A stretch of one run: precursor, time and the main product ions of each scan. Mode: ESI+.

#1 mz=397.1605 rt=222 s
dominant: [397.1608]
minor: [248.0538 361.1789]

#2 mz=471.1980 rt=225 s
dominant: [471.1973]
intermediate: [156.0755 353.0903 435.2213]
minor: [108.0455 135.0000 156.0104 254.1010 304.1943 311.0809 318.0630 436.2221 468.2433]

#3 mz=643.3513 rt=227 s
dominant: [643.3507]
minor: [602.0302]

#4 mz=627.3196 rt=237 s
dominant: [624.0327 627.3204]
intermediate: [542.0094 625.0322]
minor: [394.9709 457.9938 477.9981 478.9753 479.9937 543.0172 622.0290 623.0362]

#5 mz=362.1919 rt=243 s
dominant: [362.1946]

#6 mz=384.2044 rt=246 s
dominant: [205.1343 384.2057]
intermediate: [178.1181 233.0713]
minor: [262.1405 331.2109]

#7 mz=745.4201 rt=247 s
dominant: [745.4193]

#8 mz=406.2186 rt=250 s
dominant: [406.2172]
intermediate: [246.1824]
minor: [133.0876 218.1024 233.0739 277.0918]

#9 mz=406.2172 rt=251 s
dominant: [246.1856 406.2161]
intermediate: [89.0598 133.0839 264.1980]

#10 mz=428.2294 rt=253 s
dominant: [428.2295]
minor: [87.0433 133.0868 233.0712 277.0998 403.2065 425.2268 425.7259]

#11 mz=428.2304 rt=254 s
dominant: [428.2290]
intermediate: [133.0878 425.2196 425.7207]
minor: [89.0605 263.1285 426.2453]

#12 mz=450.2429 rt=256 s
dominant: [450.2437]
minor: [89.0653 144.0772 174.0762 177.1114 233.0787 277.0980 447.2364 447.7413 448.2450]

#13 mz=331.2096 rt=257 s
dominant: [331.2083]
intermediate: [255.1133]
minor: [167.0712 210.0915 212.1023 227.0829 227.1182 228.1220 240.0901 241.0983 329.1920]

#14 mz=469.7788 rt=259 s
dominant: [133.0852 233.0684 447.2374 468.2635]

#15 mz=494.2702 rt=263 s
dominant: [494.2689]
intermediate: [491.1560]
minor: [89.0598 133.0871 177.1118 332.2223 464.2631 491.2502 491.7685 492.1603 492.2889]

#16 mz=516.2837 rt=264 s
dominant: [516.2826]
minor: [89.0592 133.0852 144.0754 166.0891 513.2749 513.7764]

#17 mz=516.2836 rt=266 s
dominant: [516.2820]
minor: [89.0601 491.7612 513.2672]

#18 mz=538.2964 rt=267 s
dominant: [538.2952]
minor: [89.0606 133.0864 144.0766 177.1109 250.1770 304.0065 535.2954 535.7880 536.2922]

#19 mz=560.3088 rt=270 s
dominant: [560.3089]
minor: [133.0842 177.1139 196.1008 199.0201 387.2191 557.3081 557.8011]

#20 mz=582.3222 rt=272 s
dominant: [582.3219]
minor: [133.0863 144.0755 177.1153 377.1764 579.3170 579.8150 580.3145]

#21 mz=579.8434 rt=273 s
dominant: [89.0599 144.0774 177.1111]

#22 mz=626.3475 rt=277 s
dominant: [623.0320]
intermediate: [541.0099 624.0334 626.3435]
minor: [133.0862 289.9390 351.9617 393.9744 413.9721 414.9781 415.9734 477.0030 477.9913 478.9927 540.0065 542.0131 559.0134 622.0269]

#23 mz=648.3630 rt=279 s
dominant: [648.3596]
minor: [89.0604 645.3282]

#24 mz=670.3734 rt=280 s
dominant: [670.3760]
intermediate: [622.0285]
minor: [133.0801 177.1098 623.0287]

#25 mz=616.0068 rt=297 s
dominant: [89.0605 133.0872 177.1143 299.1401 393.9685 475.9960 540.0005 558.0215 613.3241 614.0046 616.0000]
intermediate: [144.0763 166.0897 413.9807 455.9927]

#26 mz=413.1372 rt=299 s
dominant: [142.9389]
intermediate: [197.1284 213.1638 253.1957 254.2000]
minor: [119.0842 143.0897 144.9368 160.9488 171.1137 198.1428 225.1671 246.1849 271.2080 313.2128]

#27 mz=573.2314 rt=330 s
dominant: [397.1982]
intermediate: [379.1880 380.1881 381.2063 398.2003 399.2137 401.2368 573.2353]
minor: [107.0506 571.3029]

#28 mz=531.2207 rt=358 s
dominant: [309.1809 355.1894 531.2176]
intermediate: [356.1903 485.2127]
minor: [107.0903 199.0223 310.1884 329.2504 373.1956 486.2167]

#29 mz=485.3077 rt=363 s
dominant: [485.3083]
intermediate: [483.2937]
minor: [368.8552]

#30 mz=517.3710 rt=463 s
dominant: [517.3724]
intermediate: [446.2343]
minor: [307.1186 343.2202 344.2311 447.2297]

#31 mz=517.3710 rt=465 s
dominant: [517.3726]
intermediate: [343.2228 446.2280]
minor: [109.1012 295.1549 345.2398]

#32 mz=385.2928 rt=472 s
dominant: [385.2913]
intermediate: [324.3231]
minor: [95.0868 225.0441 297.2804 325.3272 355.2128 373.2285]

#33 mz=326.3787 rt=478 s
dominant: [326.3795]
intermediate: [186.2242]

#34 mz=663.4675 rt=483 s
dominant: [663.4697]
intermediate: [343.2201]
minor: [311.2937]

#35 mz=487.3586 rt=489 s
dominant: [375.1713 487.3591]
intermediate: [263.0458 319.1094 376.1704]
minor: [135.1180 191.1768 264.0484 291.2310 305.1539 320.2658 373.2337 413.3410 431.2360 451.2943 485.3091]

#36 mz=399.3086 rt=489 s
dominant: [399.3074]
intermediate: [311.2930 343.2228]
minor: [149.1316 209.0807]

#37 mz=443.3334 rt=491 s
dominant: [389.3408 443.3341]
intermediate: [95.0859 139.1111 361.3436 390.3494]
minor: [80.9483 121.0987 123.1190 140.0655 149.1338 159.1162 223.0949 263.2370 311.2938 351.1744 371.3328 372.3369]

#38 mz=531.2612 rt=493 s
dominant: [531.2614]
minor: [123.0421 173.0815 197.0772 361.2291 375.1757 529.3048 529.3463]

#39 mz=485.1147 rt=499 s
dominant: [319.1107 375.1720]
intermediate: [135.1159 153.1257 263.0486 320.1124 376.1766 431.2355 485.1133]
minor: [109.1029 151.1031 264.0477 343.2231 451.3031]

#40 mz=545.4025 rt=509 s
dominant: [545.4009]
minor: [80.9502 138.9080 198.8621 287.1619 543.3577]

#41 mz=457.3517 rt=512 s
dominant: [457.3502]
intermediate: [343.2230]
minor: [198.8645 344.2293 345.2344 455.2344]

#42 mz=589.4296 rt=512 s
dominant: [589.4315]
intermediate: [345.2392 587.5513]
minor: [533.3166]

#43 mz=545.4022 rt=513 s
dominant: [545.4025]
minor: [123.0417 187.3329 543.3832]

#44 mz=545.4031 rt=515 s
dominant: [545.4017]
minor: [82.9459 123.0434 511.3280]

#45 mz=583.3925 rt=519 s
dominant: [583.3921]
intermediate: [581.3560]
minor: [311.2991]

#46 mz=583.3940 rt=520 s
dominant: [583.3932]
minor: [311.2926 581.3318]

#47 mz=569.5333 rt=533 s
dominant: [569.5325]
intermediate: [317.2519 551.5212]
minor: [77.0059 97.1010 99.0632 113.0784 117.0371 131.0872 295.2820 299.2399 313.2945 315.1916 318.2535 331.3048 552.5295 553.5143 567.3868]

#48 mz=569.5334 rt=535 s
dominant: [569.5332]
intermediate: [317.2509 551.5205]
minor: [113.0795 117.0366 123.0418 131.0880 181.0841 295.2832 311.2950 313.2964 318.2545 331.3016 535.3337 552.5239 553.5192 566.6235 567.3628]

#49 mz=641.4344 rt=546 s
dominant: [641.4353]
intermediate: [283.2629 311.2953 638.6078]
minor: [82.9474 237.1105 253.1054 284.2666 639.3885]

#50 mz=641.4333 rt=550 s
dominant: [641.4318]
intermediate: [283.2623 311.2984 607.3931]
minor: [111.0446 123.0426 312.2991 638.6104 639.3752]

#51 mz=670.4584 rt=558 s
dominant: [670.4538]
intermediate: [311.2980]
minor: [195.0993 207.1011 283.2610 312.3008 356.0902]

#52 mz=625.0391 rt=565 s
dominant: [622.0299]
intermediate: [540.0060 623.0328]
minor: [331.1037 331.9557 393.9711 413.9784 415.9725 455.9903 475.9934 477.9914 541.0098 558.0164]

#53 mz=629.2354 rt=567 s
dominant: [331.1037 343.1016]
intermediate: [332.1082]
minor: [97.0652 221.1158 255.1190 299.1111 313.0812 344.1065 627.3124 627.3499 627.4434 629.2346]

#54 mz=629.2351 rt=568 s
dominant: [331.1040 343.1049]
intermediate: [123.0424 332.1046 344.1053]
minor: [80.9494 109.0986 181.0897 183.0649 197.0742 237.1165 251.1260 297.1317 309.1209 327.1783 328.1456 369.1829 629.2338]

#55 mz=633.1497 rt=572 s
dominant: [633.1514]
intermediate: [356.0704 357.0696]
minor: [123.0427 223.0675 224.0634 225.0558 227.0401 281.0498 287.0114 299.0619 300.0613 301.0658 331.1001 355.0732 358.0703 361.0282 373.0990]

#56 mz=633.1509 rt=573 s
dominant: [633.1498]
intermediate: [357.0692]
minor: [223.0629 224.0683 225.0616 268.9967 283.0524 285.0110 287.0067 299.0647 300.0649 301.0592 332.1073 355.0693 356.0701 358.0692 373.0991 431.0845]

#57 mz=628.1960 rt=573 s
dominant: [223.0637 285.0114 299.0631 355.0700]
intermediate: [225.0428 267.0022 281.0511 286.0116 300.0626 301.0614 331.1016 341.0184 356.0717 357.0701 359.0287 371.1040 429.0892]
minor: [73.0474]

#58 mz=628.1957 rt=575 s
dominant: [223.0642 299.0613 355.0703]
intermediate: [73.0484 224.0640 225.0449 266.9977 281.0509 285.0125 300.0599 331.1001 341.0194 356.0712 357.0676 359.0292 371.1025 429.0859 625.0342]

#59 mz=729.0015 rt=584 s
dominant: [728.9988]
intermediate: [137.0589 685.4460]

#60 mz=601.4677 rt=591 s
dominant: [601.4664]
minor: [80.9488 123.0424 137.0572 184.8892 223.1000 225.0776 329.1530]

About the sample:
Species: Homo sapiens
MS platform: maXis
Preparation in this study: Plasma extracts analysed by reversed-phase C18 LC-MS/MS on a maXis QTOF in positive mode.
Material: blood plasma
Method: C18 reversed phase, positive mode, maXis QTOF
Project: ONR - Human-Plasma - QTOF
